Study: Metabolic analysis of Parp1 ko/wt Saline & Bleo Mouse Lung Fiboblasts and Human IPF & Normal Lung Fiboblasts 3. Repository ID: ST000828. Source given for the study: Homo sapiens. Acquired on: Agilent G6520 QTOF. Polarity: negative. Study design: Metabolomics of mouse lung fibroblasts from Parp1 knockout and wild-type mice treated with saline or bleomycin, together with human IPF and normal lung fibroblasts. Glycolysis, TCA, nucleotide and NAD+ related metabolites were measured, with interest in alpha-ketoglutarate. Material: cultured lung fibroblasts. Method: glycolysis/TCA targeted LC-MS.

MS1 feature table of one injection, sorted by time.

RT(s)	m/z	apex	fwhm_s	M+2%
1817	150.932	6.6e2	30	-
1817	345.090	5.6e2	9	-
1817	828.984	5.4e2	18	-
1817	292.891	4.7e2	6	-
1817	909.063	4.7e2	5	-
1818	336.902	9.7e2	10	-
1819	271.081	7.6e2	11	-
1819	225.078	5.7e2	13	-
1819	449.096	4.8e2	15	-
1820	325.183	7.7e2	66	-
1820	152.932	5.4e2	5	-
1820	469.943	5.1e2	17	-
1821	725.523	7.3e2	23	-
1821	276.930	4.8e2	23	-
1822	280.975	5.0e2	5	-
1823	249.975	7.0e2	10	-
1824	271.085	6.3e2	24	-
1825	999.020	7.1e2	27	-
1826	130.086	7.2e2	12	-
1826	968.994	6.7e2	23	-
1826	994.024	5.7e2	26	-
1827	155.945	6.4e2	26	-
1827	309.172	5.2e2	9	-
1827	982.407	4.7e2	10	-
1829	286.102	7.9e2	12	-
1829	234.921	7.2e2	39	-
1831	136.893	6.5e2	12	-
1831	271.154	5.1e2	8	-
1831	351.220	5.1e2	16	-
1832	325.016	8.3e2	26	-
1832	941.004	7.9e2	14	-
1832	209.935	6.4e2	14	-
1832	303.232	5.5e2	25	-
1832	250.038	4.8e2	6	-
1833	129.088	6.8e2	14	-
1834	417.075	8.0e2	17	-
1834	1031.009	7.9e2	11	-
1834	225.077	6.5e2	10	-
1834	265.150	5.4e2	10	-
1834	882.018	5.3e2	32	-
1834	725.510	5.2e2	5	-
1834	116.071	5.1e2	66	-
1834	209.064	4.6e2	8	-
1835	183.005	5.8e2	26	-
1836	288.911	1.0e3	18	-
1836	176.987	8.5e2	32	-
1836	1043.054	4.5e2	8	-
1837	233.921	6.1e2	24	-
1837	1036.061	5.5e2	27	-
1838	174.954	9.4e2	68	-
1838	725.527	6.5e2	18	-
1838	234.002	5.0e2	9	-
1839	171.100	7.8e2	22	-
1839	299.003	7.7e2	21	-
1839	249.973	7.2e2	65	-
1839	331.915	4.5e2	8	-
1840	715.965	5.6e2	12	-
1841	136.937	8.4e2	7	-
1841	380.989	5.4e2	22	-
1841	234.926	5.3e2	9	-
1841	312.174	4.7e2	16	-
1841	882.029	4.5e2	11	-
1842	423.089	5.5e2	33	-
1842	416.092	5.5e2	6	-
1844	274.054	6.1e2	15	-
1845	314.908	5.8e2	33	-
1845	155.948	5.5e2	10	-
1847	121.034	8.8e2	21	-
1847	279.231	6.8e2	45	-
1849	272.881	4.5e2	6	-
1850	271.085	6.3e2	15	-
1850	250.977	5.6e2	7	-
1850	608.103	5.2e2	8	-
1851	293.176	9.7e2	10	-
1851	325.018	5.8e2	10	-
1851	276.934	4.4e2	15	-
1852	199.166	8.2e2	7	-
1853	173.958	8.4e2	11	-
1853	209.069	7.8e2	13	-
1853	197.806	4.7e2	5	-
1854	174.988	8.7e2	19	-
1854	357.931	6.4e2	6	-
1854	262.063	5.5e2	10	-
1855	223.019	5.8e2	13	-
1855	469.942	4.8e2	58	-
1856	225.079	7.6e2	6	-
1856	286.102	5.2e2	42	-
1857	116.972	1.0e3	20	-
1857	249.976	5.3e2	12	-
1857	272.883	5.2e2	9	-
1857	724.492	4.9e2	11	-
1857	984.985	4.8e2	15	-
1858	269.244	7.3e2	23	-
1858	305.022	6.4e2	5	-
1858	234.922	6.4e2	20	-
1858	259.917	5.1e2	8	-
1859	150.934	7.0e2	33	-
1859	828.989	6.6e2	32	-
1859	416.085	5.1e2	23	-
1859	313.906	7.2e2	13	-
